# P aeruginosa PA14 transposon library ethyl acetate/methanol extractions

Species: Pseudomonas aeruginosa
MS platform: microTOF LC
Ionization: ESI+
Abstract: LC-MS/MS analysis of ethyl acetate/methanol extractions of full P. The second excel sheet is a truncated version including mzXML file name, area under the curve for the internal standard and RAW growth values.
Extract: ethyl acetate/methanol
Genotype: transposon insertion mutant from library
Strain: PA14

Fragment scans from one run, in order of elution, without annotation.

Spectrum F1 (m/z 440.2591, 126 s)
mz = [86.0975, 110.0724, 115.0873, 141.1091, 147.1150, 169.1421, 171.0789, 183.1511, 184.1163, 185.0934, 195.0801, 196.0607, 211.1447, 212.1053, 213.0875, 214.0910, 215.1479, 229.1588, 230.1185, 244.1441, 309.1398, 310.1501, 325.1865, 326.2122, 327.1664, 346.1707, 423.2307, 425.2524]
intensity = [12, 7, 8, 7, 6, 12, 18, 23, 13, 6, 8, 19, 21, 100, 11, 6, 10, 20, 29, 6, 13, 9, 9, 14, 18, 7, 14, 6]

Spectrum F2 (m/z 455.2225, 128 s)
mz = [70.0668, 84.0472, 102.0568, 143.0844, 152.0681, 153.1434, 167.0861, 169.1353, 182.1051, 183.1560, 197.1276, 210.0857, 211.1476, 213.0803, 215.1423, 216.1451, 241.0835, 244.1312, 245.1199, 246.1770, 261.1483, 281.1061, 289.1071, 295.1807, 345.1987, 358.1909, 373.0955, 401.6545]
intensity = [16, 18, 11, 5, 5, 5, 8, 12, 7, 7, 6, 6, 16, 5, 100, 11, 6, 7, 9, 7, 7, 6, 6, 6, 6, 7, 6, 5]

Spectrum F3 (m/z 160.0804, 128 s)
mz = [77.0403, 90.0485, 91.0503, 92.0638, 103.0608, 105.0400, 115.0577, 117.0613, 118.0689, 129.0452, 130.0716, 131.0731, 133.0948, 142.0646, 145.0504, 158.0566, 160.0773]
intensity = [5, 4, 8, 2, 2, 2, 2, 13, 4, 1, 2, 2, 1, 3, 3, 2, 100]

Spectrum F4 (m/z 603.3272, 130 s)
mz = [70.0671, 126.0607, 130.0542, 136.0783, 147.0775, 169.1351, 179.1164, 197.1306, 198.1356, 227.1063, 233.1289, 244.1324, 245.1334, 246.1332, 261.1259, 342.1805, 360.1922, 407.1948, 408.1974, 409.2043, 504.2467]
intensity = [2, 1, 1, 4, 15, 11, 1, 17, 2, 7, 5, 100, 8, 1, 8, 1, 6, 8, 2, 1, 5]

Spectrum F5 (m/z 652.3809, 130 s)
mz = [167.1137, 180.1141, 181.0968, 183.1498, 195.1143, 198.1307, 208.1100, 209.1003, 211.1423, 217.1214, 226.1218, 276.1692, 294.1806, 296.1672, 314.1743, 315.1737, 321.1918, 322.1784, 339.2046, 340.2087, 391.2314, 419.2337, 427.2605, 436.2475, 634.3530, 635.3600, 636.3556, 652.3760]
intensity = [2, 4, 6, 3, 3, 3, 16, 7, 8, 29, 13, 3, 3, 4, 100, 13, 9, 14, 20, 5, 5, 4, 6, 4, 10, 4, 2, 2]

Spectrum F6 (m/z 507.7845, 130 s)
mz = [110.0707, 130.0536, 155.0932, 180.1140, 181.0986, 208.1121, 213.1224, 217.1206, 218.1226, 226.1246, 235.1240, 236.1199, 245.1283, 247.1281, 266.1264, 314.1737, 327.1644, 328.1896, 337.1952, 345.1685, 346.1555, 363.1791, 445.2328, 446.2134, 473.2233, 474.2098, 475.2033, 491.2365]
intensity = [19, 12, 7, 9, 8, 18, 9, 100, 15, 7, 14, 7, 7, 7, 47, 67, 8, 9, 11, 21, 21, 38, 8, 10, 17, 37, 9, 7]

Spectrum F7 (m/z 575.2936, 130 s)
mz = [70.0628, 71.0693, 120.0838, 121.0847, 147.0763, 155.0861, 164.0827, 189.1649, 215.1450, 216.1011, 217.1369, 226.1241, 230.1164, 231.1179, 234.1105, 235.1238, 244.1339, 245.1311, 306.1214, 314.1335, 331.1674, 332.1634, 341.1961, 345.1752, 403.7524, 419.1757, 428.2200, 429.2171]
intensity = [20, 11, 39, 10, 12, 12, 10, 10, 10, 17, 74, 25, 19, 12, 16, 13, 22, 47, 11, 15, 48, 15, 13, 12, 11, 10, 100, 27]

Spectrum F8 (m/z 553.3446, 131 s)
mz = [70.0651, 98.0976, 110.0766, 147.0784, 158.0968, 167.0762, 169.1366, 183.1487, 189.0861, 197.1313, 199.1078, 201.1237, 211.1467, 212.1062, 213.1166, 227.1082, 228.1189, 229.1576, 230.1195, 231.1145, 244.1320, 245.1274, 279.1434, 292.2028, 311.2164, 314.1806, 327.1721, 343.1941]
intensity = [5, 4, 8, 30, 4, 4, 8, 35, 5, 6, 5, 6, 39, 48, 9, 7, 9, 6, 5, 6, 100, 16, 5, 7, 6, 5, 6, 14]

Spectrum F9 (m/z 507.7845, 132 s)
mz = [70.0651, 110.0733, 155.0941, 181.0980, 191.0806, 209.1001, 217.1195, 218.1197, 235.1169, 237.1181, 246.1194, 266.1285, 267.1327, 272.1406, 300.1477, 302.1661, 314.1702, 315.1745, 328.6858, 345.1673, 346.1539, 363.1778, 446.2112, 473.2277, 474.2097, 475.2101, 476.2617, 491.2331]
intensity = [7, 12, 16, 14, 18, 11, 100, 7, 22, 9, 9, 26, 11, 7, 8, 9, 56, 10, 8, 16, 13, 36, 9, 12, 32, 9, 9, 11]

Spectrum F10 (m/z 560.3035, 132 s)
mz = [70.0672, 86.0974, 140.0735, 158.0778, 159.0769, 168.0683, 169.1005, 173.1273, 185.0945, 187.0731, 199.1135, 203.1031, 204.1081, 211.1476, 213.1643, 217.1198, 218.1224, 231.0999, 232.1073, 233.1035, 245.1204, 312.1927, 321.1095, 323.1571, 328.1489, 330.2080, 344.1789]
intensity = [4, 1, 5, 1, 4, 1, 1, 1, 2, 1, 4, 26, 3, 2, 1, 100, 11, 31, 5, 1, 3, 3, 1, 1, 1, 4, 1]

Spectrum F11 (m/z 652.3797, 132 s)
mz = [70.0640, 181.1004, 198.1260, 208.1107, 209.1092, 211.1460, 213.1295, 217.1194, 218.1221, 226.1229, 227.1192, 229.1499, 276.1695, 278.1749, 294.1906, 296.1589, 314.1716, 315.1756, 316.1780, 321.1958, 322.1770, 339.2027, 391.2310, 419.2203, 427.2498, 436.2476, 634.3553, 635.3602]
intensity = [5, 4, 3, 12, 4, 4, 8, 26, 3, 3, 3, 3, 6, 3, 3, 3, 100, 13, 3, 7, 12, 19, 4, 6, 4, 4, 13, 4]

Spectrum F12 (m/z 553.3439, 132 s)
mz = [86.0915, 115.0586, 116.0718, 129.1103, 147.0790, 154.1150, 169.1336, 183.1502, 193.1389, 194.1411, 196.0611, 197.1302, 201.1167, 211.1440, 212.1072, 213.0931, 214.0955, 217.1188, 226.1223, 227.1055, 229.1546, 230.1116, 244.1315, 245.1366, 310.2171, 327.1697, 343.2001, 344.2076]
intensity = [5, 2, 2, 2, 10, 2, 2, 7, 2, 2, 6, 6, 4, 20, 18, 4, 2, 3, 3, 4, 4, 8, 100, 9, 2, 9, 4, 2]

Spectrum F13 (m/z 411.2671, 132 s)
mz = [85.0421, 86.0974, 110.0698, 116.0429, 139.0947, 149.0694, 157.0964, 169.1336, 171.1481, 176.0496, 181.1001, 190.1215, 212.0951, 213.1254, 214.1306, 217.1653, 227.1298, 236.1266, 237.0921, 245.0282, 251.1014, 258.1084, 262.0864, 266.7294, 285.1383, 295.1696, 311.1374, 373.1077]
intensity = [8, 7, 7, 11, 7, 6, 8, 11, 25, 7, 7, 7, 10, 100, 30, 9, 6, 7, 7, 10, 8, 6, 6, 6, 8, 7, 7, 11]

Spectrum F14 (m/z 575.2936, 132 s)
mz = [120.0847, 148.0733, 167.1254, 195.1164, 198.1221, 203.0961, 211.1401, 216.1071, 217.1364, 218.1275, 226.1199, 228.1299, 234.1133, 244.1318, 245.1271, 246.1318, 266.1201, 295.1696, 319.9684, 324.1725, 331.1603, 332.1716, 410.1863, 428.2175, 429.2332, 435.1667, 442.2420, 474.2595]
intensity = [13, 9, 9, 10, 22, 9, 9, 11, 100, 10, 22, 11, 10, 25, 44, 9, 9, 12, 10, 9, 50, 21, 9, 96, 11, 13, 18, 9]

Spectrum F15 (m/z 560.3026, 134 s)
mz = [126.0607, 130.0537, 140.0663, 141.1060, 169.1006, 185.0939, 187.1046, 197.1279, 203.1037, 209.0526, 211.1452, 212.1065, 217.1222, 218.1266, 223.1042, 230.1370, 231.0991, 232.0983, 244.1315, 245.1150, 246.1261, 249.1261, 263.1507, 266.0744, 330.1983, 344.1846, 411.1324, 435.7526]
intensity = [5, 4, 7, 12, 10, 13, 5, 8, 49, 4, 6, 6, 100, 5, 10, 7, 41, 9, 9, 29, 6, 5, 8, 6, 11, 5, 4, 4]

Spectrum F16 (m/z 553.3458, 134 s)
mz = [110.0766, 129.0787, 147.0785, 155.0821, 169.1356, 183.1520, 197.1333, 199.1285, 206.1324, 211.1469, 212.1102, 227.1104, 229.1529, 243.8547, 244.1308, 245.1300, 259.0927, 263.1403, 267.1283, 307.1787, 310.2095, 311.2144, 327.1668, 339.1978, 343.2006, 407.2627, 440.2533, 488.9888]
intensity = [2, 1, 21, 1, 3, 8, 4, 1, 1, 16, 6, 9, 4, 1, 100, 12, 1, 1, 2, 2, 3, 2, 4, 2, 3, 1, 4, 2]

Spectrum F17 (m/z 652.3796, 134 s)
mz = [70.0682, 181.0965, 183.1562, 195.1105, 207.1014, 208.1076, 217.1204, 218.1278, 226.1206, 227.1160, 244.1254, 276.1670, 297.1588, 314.1725, 315.1784, 321.1935, 322.1778, 339.2043, 340.2081, 391.2375, 427.2446, 428.2628, 436.2520, 547.2436, 583.0738, 634.3564, 635.3535, 652.3778]
intensity = [6, 9, 4, 7, 5, 20, 31, 4, 4, 5, 5, 18, 5, 100, 15, 9, 14, 17, 6, 8, 4, 4, 4, 5, 4, 7, 8, 5]

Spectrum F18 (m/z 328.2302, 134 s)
mz = [70.0677, 74.0606, 86.0975, 94.0653, 101.0742, 116.0765, 123.0847, 137.0728, 146.0194, 173.0521, 174.0429, 180.1068, 181.1049, 183.1465, 185.1683, 190.0339, 191.0343, 192.0900, 197.1279, 198.1224, 208.1066, 209.1054, 213.1230, 214.1331, 215.1423, 229.1567, 276.1769, 323.1806]
intensity = [30, 8, 14, 7, 7, 9, 7, 6, 7, 6, 7, 10, 7, 9, 12, 6, 8, 8, 6, 8, 12, 9, 17, 14, 100, 76, 10, 8]

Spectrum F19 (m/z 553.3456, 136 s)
mz = [70.0657, 130.0527, 147.0783, 183.1511, 197.1271, 198.1256, 211.1464, 212.1468, 227.1053, 229.1591, 244.1329, 245.1348, 246.1363, 292.2036, 310.2143, 343.1979, 440.2480]
intensity = [1, 3, 14, 12, 3, 1, 21, 2, 5, 1, 100, 9, 1, 2, 3, 2, 3]

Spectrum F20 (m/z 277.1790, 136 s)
mz = [70.0658, 72.0793, 81.0352, 84.0461, 84.0870, 86.0989, 111.0820, 126.0583, 136.0822, 138.0746, 147.0809, 151.1217, 167.1633, 169.1343, 170.1302, 183.1488, 184.1471, 194.1339, 197.1369, 198.0985, 199.1197, 211.1461, 212.1434, 227.0056, 227.1224, 231.0858, 244.1353, 274.0664]
intensity = [38, 10, 10, 9, 9, 12, 8, 11, 10, 9, 21, 8, 13, 62, 8, 100, 20, 14, 12, 10, 10, 40, 9, 11, 11, 9, 11, 11]

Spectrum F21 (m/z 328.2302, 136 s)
mz = [54.9494, 70.0639, 86.0976, 115.0875, 116.0865, 117.0858, 120.0840, 138.1346, 143.1228, 146.0272, 147.0773, 163.0233, 180.1156, 183.1505, 185.1630, 190.0377, 192.0250, 197.1281, 207.0986, 208.1148, 213.1459, 215.1417, 216.1379, 221.8021, 229.1590, 244.1616, 276.1808, 322.1794]
intensity = [4, 9, 4, 6, 4, 5, 4, 4, 4, 10, 4, 4, 4, 7, 8, 4, 4, 4, 4, 7, 4, 100, 15, 5, 39, 4, 4, 4]

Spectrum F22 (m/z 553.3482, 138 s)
mz = [70.0660, 86.0962, 98.0603, 130.0514, 147.0781, 169.1363, 183.1508, 184.1526, 197.1292, 211.1463, 212.1474, 227.1053, 244.1324, 245.1330, 292.2036, 310.2137, 343.1964, 407.2673, 440.2575]
intensity = [2, 1, 1, 2, 13, 2, 10, 1, 2, 20, 2, 4, 100, 7, 2, 3, 2, 1, 1]

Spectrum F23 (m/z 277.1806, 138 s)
mz = [70.0648, 71.0697, 72.0829, 84.0458, 86.0941, 93.0448, 98.0573, 100.0768, 115.0940, 130.0511, 137.0725, 145.0733, 147.0789, 151.1229, 153.1387, 165.1291, 169.1384, 181.1334, 183.1499, 184.1556, 193.1406, 194.1257, 197.1234, 211.1463, 212.1477, 227.1071, 244.1269, 264.2102]
intensity = [45, 23, 13, 33, 29, 6, 10, 12, 12, 50, 17, 7, 31, 9, 8, 7, 37, 12, 100, 17, 10, 6, 11, 63, 9, 24, 20, 17]

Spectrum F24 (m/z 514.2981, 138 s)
mz = [70.0651, 71.0692, 127.0873, 155.0825, 159.0775, 169.1354, 187.0742, 197.1318, 198.1310, 225.1053, 243.1352, 244.1384, 254.1582, 256.1325, 257.1364, 261.1451, 284.1275, 285.1305, 302.1354, 303.1406, 318.1634, 355.1985, 369.2034, 383.1960, 397.2057, 415.2183, 416.2197, 514.2912]
intensity = [8, 5, 13, 59, 18, 39, 18, 21, 5, 5, 28, 8, 9, 12, 4, 9, 93, 14, 14, 6, 13, 8, 6, 22, 7, 100, 24, 11]

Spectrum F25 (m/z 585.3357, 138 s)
mz = [70.0694, 115.0891, 118.0903, 183.1525, 198.1222, 211.1463, 213.0930, 226.1199, 227.1261, 229.1173, 230.1229, 241.0840, 244.1310, 258.1072, 259.0922, 321.1883, 339.2018, 355.1602, 356.1689, 357.1821, 358.1688, 375.1871, 454.2233, 455.2176, 468.2514, 469.2545, 472.2403, 473.2417]
intensity = [11, 12, 12, 33, 34, 45, 18, 100, 20, 8, 13, 11, 8, 20, 10, 10, 12, 48, 8, 37, 10, 21, 14, 22, 20, 9, 79, 21]

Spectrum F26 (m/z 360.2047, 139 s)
mz = [84.0809, 104.0534, 106.0483, 126.0579, 140.1414, 144.0388, 167.1026, 180.0893, 183.1472, 195.0746, 212.1136, 217.1363, 229.1579, 230.0882, 230.1610, 231.1685, 233.1582, 234.1081, 236.0136, 240.0551, 241.1327, 243.0566, 245.1278, 247.1112, 248.1307, 265.0352, 310.1935, 312.1949]
intensity = [8, 8, 6, 4, 5, 5, 4, 5, 6, 4, 6, 13, 100, 6, 20, 6, 4, 6, 5, 6, 4, 5, 4, 7, 4, 4, 6, 4]

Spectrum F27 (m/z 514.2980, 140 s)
mz = [70.0675, 127.0881, 141.0712, 155.0839, 159.0727, 169.1365, 172.8340, 187.0727, 197.1317, 215.1414, 227.1299, 229.1597, 230.1650, 243.1354, 254.1526, 256.1336, 261.1468, 266.1185, 284.1242, 302.1355, 318.1786, 321.1553, 353.6697, 369.2212, 383.1918, 397.2119, 415.2196, 416.2291]
intensity = [11, 8, 16, 57, 7, 13, 7, 21, 18, 8, 9, 21, 8, 60, 19, 33, 15, 7, 78, 20, 8, 7, 7, 9, 17, 8, 100, 28]

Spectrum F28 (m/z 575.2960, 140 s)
mz = [70.0671, 120.0822, 126.0543, 195.1152, 198.1255, 199.0653, 212.1305, 216.0986, 217.1326, 218.1375, 226.1180, 227.1242, 230.1204, 234.1133, 237.1216, 244.1265, 245.1308, 246.1332, 305.1653, 314.1420, 323.1696, 331.1632, 332.1680, 346.1349, 428.2148, 429.2162, 430.2183, 575.2913]
intensity = [18, 24, 6, 8, 11, 6, 5, 13, 90, 7, 30, 8, 8, 16, 7, 6, 78, 13, 6, 15, 20, 62, 15, 6, 100, 21, 7, 5]

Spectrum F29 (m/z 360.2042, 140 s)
mz = [61.0133, 70.0672, 84.0868, 98.0597, 102.0504, 104.0503, 105.0597, 120.0830, 140.1114, 146.0577, 176.0666, 177.0926, 181.1012, 182.1052, 183.1498, 197.1187, 201.1146, 217.1349, 227.0051, 229.1553, 230.1605, 247.1144, 251.1420, 263.1409, 292.1335, 328.1144, 345.2461, 353.1904]
intensity = [3, 5, 3, 3, 3, 9, 2, 5, 3, 3, 3, 3, 9, 4, 14, 3, 3, 11, 3, 100, 11, 5, 3, 3, 3, 3, 3, 3]

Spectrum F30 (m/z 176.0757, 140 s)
mz = [68.9999, 89.0376, 92.0475, 95.0536, 103.0544, 104.0625, 105.0466, 106.0681, 116.0491, 119.0384, 120.0501, 121.0453, 130.0688, 131.0697, 131.1753, 134.0598, 144.0466, 145.0472, 146.0577, 158.0616, 159.0704, 160.0098, 160.0716, 161.0510, 162.0641, 174.0175, 174.0960]
intensity = [3, 2, 5, 3, 2, 3, 4, 2, 2, 4, 2, 2, 10, 3, 2, 5, 2, 3, 3, 8, 100, 3, 21, 3, 2, 2, 4]

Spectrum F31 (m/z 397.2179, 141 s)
mz = [70.0664, 72.0830, 86.0974, 127.0834, 143.1166, 147.1149, 167.1194, 171.0829, 183.1527, 208.1066, 210.1135, 215.1507, 217.1226, 220.0963, 221.1282, 223.1040, 228.0819, 229.1563, 229.2451, 230.1064, 249.0957, 266.1182, 271.0564, 302.1420, 329.1312, 336.1523, 341.0900, 374.1674]
intensity = [6, 9, 7, 8, 21, 8, 9, 10, 29, 7, 9, 7, 10, 9, 8, 8, 8, 100, 7, 13, 7, 19, 7, 10, 9, 8, 7, 7]

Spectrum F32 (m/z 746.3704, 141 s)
mz = [70.0639, 114.0571, 129.1031, 147.1204, 167.0825, 195.0770, 217.1363, 218.1343, 226.1586, 229.1516, 244.1660, 245.1609, 259.0768, 279.9852, 292.1208, 391.2307, 411.2097, 439.1862, 468.7377, 469.9666, 475.1965, 488.2876, 489.2520, 503.1877, 504.1953, 505.1875, 682.3571, 683.3610]
intensity = [9, 7, 9, 10, 10, 23, 52, 18, 16, 7, 100, 12, 27, 6, 9, 8, 7, 10, 6, 6, 18, 14, 8, 12, 7, 10, 51, 20]

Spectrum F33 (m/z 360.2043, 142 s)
mz = [70.0653, 86.0976, 104.0550, 116.0741, 120.0809, 128.1131, 145.0660, 153.1084, 159.0520, 164.0910, 166.0810, 181.0962, 183.1506, 199.1016, 201.1084, 204.1151, 207.1036, 211.1544, 212.0863, 213.1266, 214.1240, 217.1302, 229.1561, 230.1572, 231.1535, 263.1405, 297.2545, 312.1953]
intensity = [9, 3, 13, 2, 4, 1, 2, 3, 1, 1, 1, 4, 6, 1, 4, 1, 2, 2, 2, 3, 1, 4, 100, 14, 2, 7, 2, 5]

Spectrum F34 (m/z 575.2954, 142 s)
mz = [98.0598, 115.0891, 120.0836, 126.0565, 195.1174, 198.1277, 216.0994, 217.1336, 218.1374, 226.1254, 227.1054, 234.1067, 244.1307, 245.1311, 246.1322, 251.1480, 263.1358, 313.1482, 323.1656, 331.1635, 332.1682, 341.1823, 342.1786, 359.2068, 428.2163, 429.2116, 486.2778, 534.0250]
intensity = [5, 4, 38, 8, 4, 4, 19, 65, 8, 21, 4, 8, 4, 39, 8, 4, 3, 6, 4, 46, 13, 12, 6, 7, 100, 20, 4, 4]

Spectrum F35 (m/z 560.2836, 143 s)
mz = [70.0660, 120.0849, 141.1045, 148.0654, 152.0965, 169.0993, 170.1038, 213.1119, 217.1368, 229.1593, 244.1349, 245.1161, 246.1217, 247.1134, 263.1405, 266.1474, 288.1569, 298.1576, 316.1654, 317.1709, 360.1847, 385.2337, 392.1852, 393.1899, 413.2185, 414.2191, 489.2381, 560.2781]
intensity = [2, 11, 15, 2, 1, 32, 5, 2, 8, 2, 2, 100, 13, 2, 3, 2, 3, 2, 9, 2, 2, 1, 8, 2, 2, 3, 3, 3]

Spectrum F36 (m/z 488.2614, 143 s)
mz = [70.0643, 72.0831, 98.0598, 120.0821, 126.0582, 130.0489, 147.0779, 177.0408, 183.1502, 186.1464, 201.1451, 211.1484, 213.0155, 217.1353, 218.1393, 226.1530, 227.1133, 229.1625, 244.1317, 245.1256, 246.1333, 255.0786, 261.1258, 262.1282, 294.1419, 341.1827, 342.1887, 467.1116]
intensity = [7, 4, 10, 21, 11, 3, 25, 4, 6, 3, 3, 8, 3, 56, 10, 3, 6, 5, 100, 30, 7, 3, 5, 3, 4, 64, 13, 3]

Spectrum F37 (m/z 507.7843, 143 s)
mz = [70.0682, 110.0738, 130.1047, 141.1093, 155.0959, 181.0983, 195.1108, 196.1092, 208.1104, 213.1211, 216.1118, 217.1175, 218.1184, 227.1111, 266.1294, 287.1660, 300.1440, 314.1775, 322.2076, 327.1542, 328.1853, 328.7022, 345.1679, 346.1452, 363.1723, 393.1931, 474.2141, 491.2400]
intensity = [13, 16, 13, 20, 17, 40, 25, 12, 22, 17, 14, 100, 17, 20, 37, 12, 13, 45, 14, 16, 25, 12, 14, 12, 27, 13, 23, 13]

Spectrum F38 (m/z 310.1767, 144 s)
mz = [70.0660, 71.0692, 84.0808, 104.0494, 111.0817, 120.0850, 126.0722, 129.1026, 130.0871, 131.0949, 137.0725, 147.1124, 151.0759, 158.0898, 163.0879, 181.1283, 200.1096, 201.1207, 209.1259, 211.1400, 217.1342, 218.1212, 226.1537, 237.0428, 244.1683, 245.1672, 300.1671, 304.1836]
intensity = [17, 10, 23, 23, 11, 30, 9, 11, 21, 8, 8, 41, 9, 12, 9, 9, 8, 9, 13, 15, 87, 8, 15, 9, 100, 40, 28, 11]

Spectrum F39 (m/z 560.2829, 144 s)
mz = [70.0663, 120.0842, 121.0845, 141.1044, 148.0610, 169.0992, 170.1009, 199.1010, 217.1349, 227.1078, 245.1149, 246.1196, 247.1198, 288.1813, 298.1613, 299.1617, 316.1674, 317.1678, 360.1980, 392.1790, 393.1866, 489.2343]
intensity = [3, 10, 2, 12, 2, 31, 3, 1, 10, 2, 100, 10, 1, 2, 3, 2, 5, 2, 1, 6, 1, 2]

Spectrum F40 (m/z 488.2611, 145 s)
mz = [70.0646, 116.0696, 120.0794, 121.0915, 136.0724, 147.0795, 148.0826, 154.0833, 183.1538, 196.1208, 199.1190, 200.1118, 211.1382, 215.1411, 217.1331, 218.1417, 227.1063, 231.1044, 233.1254, 244.1291, 245.1285, 246.1346, 261.1274, 305.1138, 325.1536, 341.1817, 342.1894, 346.2056]
intensity = [9, 4, 25, 3, 4, 20, 4, 4, 6, 7, 4, 4, 6, 8, 55, 5, 11, 4, 7, 100, 23, 7, 4, 4, 4, 61, 9, 4]

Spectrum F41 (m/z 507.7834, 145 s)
mz = [110.0723, 181.0956, 191.0805, 208.1067, 213.1266, 217.1183, 218.1228, 227.1174, 235.1234, 237.1196, 246.1223, 255.1116, 266.1223, 300.1350, 314.1716, 328.1776, 339.2048, 345.1658, 346.1534, 360.1884, 363.1792, 364.1743, 392.1585, 446.2108, 448.2582, 473.2239, 474.2012, 475.2090]
intensity = [20, 21, 24, 16, 14, 100, 14, 16, 24, 42, 18, 18, 38, 17, 40, 27, 20, 42, 16, 16, 31, 15, 14, 15, 17, 28, 31, 17]

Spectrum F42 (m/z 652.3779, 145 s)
mz = [181.0984, 183.1532, 195.1191, 198.1220, 207.1003, 208.1146, 209.0911, 211.1519, 217.1189, 226.1196, 230.1172, 244.1338, 276.1760, 277.1684, 294.1822, 296.1631, 314.1708, 315.1791, 322.1750, 323.1775, 339.2042, 340.2009, 365.1723, 391.2315, 419.2383, 427.2494, 634.3616, 652.3737]
intensity = [6, 5, 4, 11, 4, 7, 6, 8, 26, 7, 5, 3, 5, 4, 6, 4, 100, 11, 14, 4, 14, 6, 3, 6, 5, 9, 7, 4]

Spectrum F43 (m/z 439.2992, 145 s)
mz = [70.0659, 86.1005, 100.9522, 133.0579, 138.0517, 183.1498, 184.1474, 210.0763, 211.1449, 212.1449, 213.1284, 215.1411, 217.1130, 226.1044, 227.8506, 229.1580, 244.1310, 245.1418, 274.1605, 284.1489, 286.1184, 298.1199, 324.2348, 326.2132, 328.1487, 342.2028, 351.2235, 408.2079]
intensity = [16, 8, 8, 9, 8, 100, 12, 8, 43, 17, 44, 22, 8, 13, 9, 89, 9, 10, 18, 12, 10, 11, 9, 29, 9, 11, 8, 8]

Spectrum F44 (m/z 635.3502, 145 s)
mz = [70.0651, 86.0973, 155.0817, 167.1171, 183.1535, 195.1192, 201.1026, 207.0572, 211.1470, 216.1426, 217.1203, 218.1212, 229.1480, 244.1312, 268.1676, 276.1587, 284.1440, 294.1840, 295.1192, 296.1669, 297.1548, 314.1719, 315.1760, 322.1723, 329.1682, 341.1856, 374.1546, 419.2364]
intensity = [4, 7, 4, 4, 5, 6, 4, 4, 11, 5, 40, 11, 8, 10, 4, 4, 4, 7, 4, 6, 5, 100, 9, 6, 4, 11, 5, 7]

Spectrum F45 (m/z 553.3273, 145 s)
mz = [70.0670, 134.0744, 183.1525, 184.1104, 211.1450, 212.1079, 213.1295, 214.1233, 229.1566, 230.1148, 231.1157, 239.1368, 244.1320, 245.1138, 261.1172, 268.1363, 292.1401, 297.1987, 308.1573, 309.1465, 310.1464, 325.1940, 326.2178, 327.2105, 343.2023, 344.1925, 440.2519, 553.3240]
intensity = [14, 8, 15, 9, 8, 40, 11, 6, 100, 81, 19, 7, 21, 18, 7, 9, 7, 9, 7, 27, 11, 13, 7, 7, 21, 9, 20, 9]

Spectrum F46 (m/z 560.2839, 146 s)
mz = [70.0671, 98.0594, 120.0820, 126.0577, 141.1031, 142.1050, 148.0535, 169.0982, 170.1026, 217.1350, 226.8413, 227.1038, 229.1542, 235.0841, 245.1147, 246.1146, 247.1238, 288.1797, 298.1567, 299.1544, 316.1671, 317.1721, 360.1848, 383.2207, 392.1779, 393.1782, 413.2195, 489.2211]
intensity = [4, 1, 6, 2, 17, 2, 2, 39, 2, 4, 1, 2, 4, 1, 100, 13, 3, 2, 5, 1, 9, 3, 2, 1, 5, 3, 1, 3]

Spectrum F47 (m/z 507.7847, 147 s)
mz = [110.0726, 116.0747, 181.0935, 213.1095, 217.1223, 235.1245, 249.1035, 263.1456, 266.1266, 267.1350, 272.1482, 301.1507, 314.1716, 315.1747, 319.1588, 327.1446, 328.1495, 328.6806, 345.1697, 346.1544, 363.1741, 364.1720, 392.1683, 443.2176, 473.2191, 474.2089, 476.2470, 491.2333]
intensity = [17, 16, 29, 12, 50, 11, 19, 17, 25, 17, 12, 12, 100, 17, 15, 13, 14, 20, 38, 18, 18, 13, 13, 17, 19, 15, 12, 20]

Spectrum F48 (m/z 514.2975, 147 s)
mz = [70.0655, 72.0791, 142.0511, 159.0775, 167.0839, 183.1520, 187.0737, 188.0724, 209.1072, 215.1342, 225.1167, 226.1554, 227.1775, 229.1562, 229.2590, 230.1561, 231.1623, 241.1195, 243.1349, 258.1441, 272.1453, 282.1109, 284.1257, 286.1359, 287.1540, 328.2150, 355.1957, 457.1625]
intensity = [5, 3, 2, 12, 2, 5, 16, 2, 3, 3, 2, 2, 2, 100, 2, 20, 2, 2, 1, 2, 1, 1, 6, 3, 1, 2, 2, 1]

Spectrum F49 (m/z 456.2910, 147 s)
mz = [74.0604, 101.0738, 115.0928, 118.0874, 142.1402, 157.0642, 169.1370, 179.1154, 188.0877, 197.1349, 198.1270, 226.1194, 228.1249, 229.1577, 242.1497, 243.1363, 245.1276, 257.1565, 260.1605, 261.0963, 263.1465, 339.2046, 340.1886, 357.2120, 358.2189, 360.1902, 361.1879, 380.1202]
intensity = [12, 22, 10, 11, 11, 26, 14, 12, 11, 51, 28, 74, 13, 13, 100, 48, 15, 12, 59, 12, 33, 24, 40, 81, 26, 33, 12, 11]

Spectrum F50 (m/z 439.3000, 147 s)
mz = [84.0808, 86.0992, 98.0594, 116.0726, 120.0877, 126.0557, 165.0306, 167.1105, 180.0635, 181.1599, 183.1513, 184.1553, 197.1620, 203.1048, 211.1470, 212.1476, 213.1243, 217.1274, 229.1552, 230.1616, 266.1151, 295.1035, 324.2459, 326.2062, 327.2022, 330.2067, 351.6700, 386.2085]
intensity = [11, 15, 6, 7, 7, 6, 6, 7, 7, 7, 58, 10, 6, 9, 100, 12, 26, 7, 60, 7, 6, 7, 7, 39, 6, 7, 7, 7]

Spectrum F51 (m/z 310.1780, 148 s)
mz = [70.0645, 84.0810, 104.0542, 106.0526, 115.0873, 116.0748, 120.0823, 121.0846, 124.0765, 129.1059, 130.0867, 147.1130, 151.0903, 152.0850, 153.1032, 158.0543, 175.1166, 209.1277, 217.1352, 218.1528, 226.1595, 227.1271, 237.8092, 244.1683, 245.1521, 248.1511, 300.1688, 301.1643]
intensity = [16, 5, 11, 3, 6, 8, 39, 6, 4, 17, 16, 21, 6, 5, 4, 5, 3, 4, 61, 3, 8, 3, 5, 100, 4, 3, 22, 5]
